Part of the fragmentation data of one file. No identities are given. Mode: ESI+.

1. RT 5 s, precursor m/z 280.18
103.89 : 978
104.86 : 37
161.95 : 29
220.90 : 999
221.89 : 36
238.78 : 198
244.77 : 33

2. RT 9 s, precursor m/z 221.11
103.88 : 906
146.77 : 130
154.80 : 22
156.80 : 65
158.89 : 20
159.99 : 20
161.88 : 37
162.74 : 131
164.72 : 54
176.85 : 999
177.98 : 35
194.83 : 87
201.91 : 33
202.86 : 105
204.00 : 37

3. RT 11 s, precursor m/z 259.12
103.90 : 999
104.89 : 72
139.90 : 397
140.90 : 383
141.91 : 32
154.78 : 505
167.82 : 38
198.82 : 250
213.91 : 23
240.90 : 42

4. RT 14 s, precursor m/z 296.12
103.86 : 999
164.76 : 26
186.78 : 124
236.85 : 435
254.73 : 34

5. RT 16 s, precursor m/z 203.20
69.79 : 37
84.73 : 51
87.79 : 526
114.00 : 23
114.89 : 36
115.82 : 603
116.84 : 47
129.98 : 23
132.88 : 65
142.82 : 145
144.85 : 92
157.95 : 999
158.96 : 83
159.84 : 67
171.91 : 21
183.94 : 34
184.95 : 157
185.88 : 137
187.04 : 38

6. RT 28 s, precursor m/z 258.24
103.88 : 999
104.87 : 22
139.89 : 576
140.85 : 34
154.78 : 171
198.73 : 46
212.94 : 23
240.88 : 25

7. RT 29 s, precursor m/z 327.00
103.98 : 302
164.81 : 121
174.90 : 999
176.03 : 52
177.97 : 37
180.75 : 321
186.76 : 851
187.86 : 33
194.94 : 61
195.99 : 61
197.07 : 55
200.11 : 44
205.90 : 436
211.05 : 48
213.03 : 43
214.06 : 102
214.97 : 69
226.95 : 62
228.05 : 37
238.96 : 177
253.05 : 53
253.99 : 40
257.97 : 63
266.18 : 33
266.99 : 91
268.02 : 42
281.04 : 125
282.05 : 122
283.05 : 83
283.96 : 105
298.10 : 71
299.19 : 62
307.97 : 330
308.98 : 315
309.93 : 428
311.04 : 41

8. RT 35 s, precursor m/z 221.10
72.79 : 24
103.89 : 277
146.79 : 151
156.90 : 22
162.78 : 150
164.81 : 72
176.85 : 999
177.85 : 31
194.95 : 45
202.02 : 34
202.88 : 96
204.03 : 44

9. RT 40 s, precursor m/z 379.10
164.88 : 50
174.96 : 64
186.77 : 472
198.85 : 277
226.13 : 65
258.87 : 168
259.97 : 160
274.88 : 586
275.95 : 23
280.91 : 285
282.04 : 26
287.04 : 100
288.80 : 224
298.86 : 172
316.88 : 983
318.01 : 99
318.82 : 159
320.00 : 46
332.91 : 55
334.09 : 54
335.17 : 25
336.01 : 21
342.00 : 42
342.98 : 27
360.01 : 214
360.86 : 999
361.93 : 251
363.14 : 29

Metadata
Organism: Debaryomyces hansenii
Acquired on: LTQ FT
Preparation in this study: Microbial colonies sampled directly with a Prosolia flow-probe liquid microjunction surface sampling; MS1 acquisition on LTQ FT.
Material: microbial culture
Method: flow-probe liquid microjunction sampling, LTQ FT, MS1
Title: 40 Microbial Strains Worldwide Real-Time Metabolomics Using Flow-Probe Raw Thermo Files
